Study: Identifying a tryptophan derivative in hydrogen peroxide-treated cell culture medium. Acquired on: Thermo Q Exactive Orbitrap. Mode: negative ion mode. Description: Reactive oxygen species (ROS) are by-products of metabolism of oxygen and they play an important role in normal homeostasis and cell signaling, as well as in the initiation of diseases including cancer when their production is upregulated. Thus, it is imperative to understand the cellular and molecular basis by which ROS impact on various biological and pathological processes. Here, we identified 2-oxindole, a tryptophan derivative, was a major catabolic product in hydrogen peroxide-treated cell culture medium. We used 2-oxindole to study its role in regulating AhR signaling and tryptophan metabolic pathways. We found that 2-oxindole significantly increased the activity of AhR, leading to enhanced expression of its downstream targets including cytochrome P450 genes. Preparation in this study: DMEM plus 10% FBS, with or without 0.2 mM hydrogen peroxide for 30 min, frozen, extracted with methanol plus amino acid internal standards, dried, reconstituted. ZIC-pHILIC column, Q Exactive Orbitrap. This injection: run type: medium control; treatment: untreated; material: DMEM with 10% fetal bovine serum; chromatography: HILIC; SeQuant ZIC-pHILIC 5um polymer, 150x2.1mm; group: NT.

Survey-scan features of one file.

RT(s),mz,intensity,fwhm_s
68,169.0511,1.6e5,55
68,205.0725,1.2e5,56
68,231.0996,1.2e5,52
68,251.1049,1.1e5,53
68,149.0540,1.1e5,70
68,115.0291,8.3e4,53
68,226.0730,8.3e4,50
68,226.1094,7.9e4,41
68,99.0553,6.7e4,120
68,170.0715,6.4e4,25
68,241.1205,6.1e4,35
68,203.0680,5.7e4,75
68,132.0831,4.3e4,71
68,185.0699,4.0e4,58
68,105.0322,3.2e4,29
68,154.9415,3.0e4,61
68,91.0447,2.9e4,32
68,172.0872,2.5e4,12
68,158.0588,2.5e4,23
68,122.0429,2.4e4,18
69,104.0244,2.2e5,56
69,98.0349,2.1e5,56
69,176.0570,2.0e5,74
69,140.0455,2.0e5,61
69,164.0569,1.9e5,108
69,94.0036,1.4e5,29
69,197.0574,1.3e5,36
69,84.0273,1.1e5,176
69,178.0614,1.1e5,68
69,115.0502,1.1e5,118
69,96.0444,7.7e4,63
69,228.0999,7.1e4,40
69,119.0478,7.1e4,37
69,135.0383,7.0e4,50
69,165.0409,7.0e4,53
69,160.0871,6.8e4,67
69,119.0433,6.7e4,55
69,153.0772,6.5e4,52
69,203.0569,6.4e4,68
69,148.0870,6.0e4,50
69,186.0414,5.8e4,50
69,145.0590,5.4e4,55
69,149.0347,4.9e4,63
69,271.1314,4.6e4,61
69,261.1104,4.1e4,12
69,205.0837,4.1e4,65
69,186.0858,4.0e4,55
69,242.0794,3.8e4,17
69,166.0725,3.5e4,24
69,258.0997,3.0e4,35
70,103.0291,4.5e4,56
72,99.0440,2.5e4,40
76,107.0558,9.8e4,13
77,109.0604,4.0e4,16
77,200.0764,2.4e4,8
80,146.9650,5.4e4,53
80,168.0493,4.8e4,139
80,125.8990,3.7e4,11
81,127.0754,2.4e4,20
82,72.9920,2.5e4,11
84,207.1385,3.0e4,40
85,74.9926,2.8e4,29
85,263.1052,2.7e4,12
85,194.0928,2.7e4,11
85,107.9329,2.4e4,29
85,294.9037,2.3e4,23
86,154.0864,2.6e4,35
88,107.0558,1.0e5,12
88,184.0702,2.3e4,16
89,220.9358,2.6e4,32
89,227.2013,2.4e4,29
91,271.0949,3.0e4,32
91,165.0660,2.7e4,14
93,125.8990,3.5e4,18
93,91.0052,2.5e4,49
96,235.9533,3.6e4,32
99,336.8989,2.6e4,39
100,108.0273,2.9e4,27
101,247.0948,3.0e4,50
101,292.1319,2.5e4,14
103,134.9721,3.8e4,49
103,116.9274,3.7e4,43
103,125.8987,2.9e4,21
105,188.9386,1.1e5,100
105,184.9673,3.9e4,39
105,235.1701,3.2e4,36
105,122.0237,2.6e4,24
105,233.1544,2.5e4,45
106,186.0858,2.6e4,14
106,118.0036,2.6e4,53
108,107.0156,1.1e5,13
108,106.0995,6.8e4,9
108,85.9985,5.4e4,22
108,83.0105,3.2e4,9
108,263.1050,2.6e4,9
109,109.0224,3.4e4,27
109,256.1203,2.9e4,36
109,161.0653,2.4e4,18
110,276.9317,3.8e4,69
110,85.0032,3.0e4,50
110,132.0323,2.8e4,80
110,204.0520,2.7e4,16
110,150.0775,2.6e4,35
112,156.0306,3.7e4,31
112,162.0493,2.8e4,17
112,248.1153,2.8e4,14
112,158.0589,2.7e4,13
113,211.0813,3.5e4,30
113,204.0966,3.1e4,42
113,192.0520,3.0e4,68
113,271.0950,2.9e4,11
113,209.0576,2.8e4,9
114,107.0550,1.6e5,43
114,109.0600,4.0e4,30
114,145.0825,2.8e4,22
114,297.1221,2.8e4,11
114,258.0997,2.5e4,9
117,272.0188,2.5e4,21
118,91.0389,7.8e4,36
118,298.9137,4.6e4,93
118,336.8988,3.4e4,12
118,94.9627,3.1e4,61
120,194.9392,4.6e4,134
120,82.0480,3.6e4,27
120,244.0951,3.4e4,41
121,250.0366,3.1e4,71
122,206.0463,5.5e4,136
122,224.0687,3.4e4,68
122,162.0538,2.5e4,56
124,172.0509,8.2e4,33
124,149.0710,6.0e4,35
124,186.0667,4.8e4,24
124,161.0540,2.8e4,12
124,244.1032,2.8e4,25
124,139.9745,2.6e4,50
124,309.1221,2.6e4,23
124,227.0934,2.4e4,9
124,236.0787,2.4e4,23
124,245.0791,2.4e4,17
124,105.0322,2.3e4,9
124,216.0523,2.3e4,14
125,116.9585,3.7e4,108
125,165.0660,3.0e4,20
125,92.0083,2.5e4,22
125,100.0030,2.5e4,45
125,158.0588,2.4e4,7
126,107.0150,1.7e5,16
126,132.0281,3.8e4,47
126,219.0996,3.7e4,36
126,144.0193,3.5e4,18
126,205.0919,2.9e4,50
126,155.0452,2.9e4,11
126,91.0132,2.8e4,39
128,97.0032,3.3e4,34
129,147.0747,5.5e4,37
129,163.0809,4.4e4,35
129,145.0193,3.5e4,43
129,236.0939,3.4e4,30
129,263.1051,3.3e4,25
129,233.1041,3.2e4,18
129,271.1314,3.2e4,49
129,229.1092,2.9e4,11
129,166.0725,2.9e4,10
129,229.0922,2.8e4,16
129,283.1314,2.6e4,24
129,628.5248,2.5e4,7
129,268.1317,2.5e4,11
129,134.0479,2.5e4,27
129,182.0927,2.4e4,40
130,85.9985,2.9e4,15
132,83.0378,4.1e4,21
132,109.0603,4.0e4,26
132,202.0810,2.4e4,10
133,122.9665,8.6e4,131
136,258.9210,5.1e4,112
136,220.9359,3.0e4,21
136,91.0052,2.5e4,49
138,154.9464,3.1e4,16
140,93.0192,4.8e4,19
140,124.0519,3.3e4,14
140,122.0237,2.7e4,17
140,156.9422,2.6e4,12
140,116.0342,2.5e4,17
140,116.9274,2.5e4,23
141,184.9673,3.1e4,12
141,235.9534,2.7e4,12
141,207.1385,2.6e4,37
141,116.0706,2.4e4,16
141,233.1544,2.4e4,20
143,107.0154,1.2e5,7
143,127.0754,2.8e4,11
143,136.0142,2.5e4,13
143,131.0702,2.4e4,17
143,77.0134,2.3e4,11
144,170.9960,3.3e4,65
144,267.1114,2.8e4,6
145,68.0243,3.0e4,16
145,126.0550,2.9e4,7
149,393.7694,1.2e5,17
149,883.5377,9.5e4,23
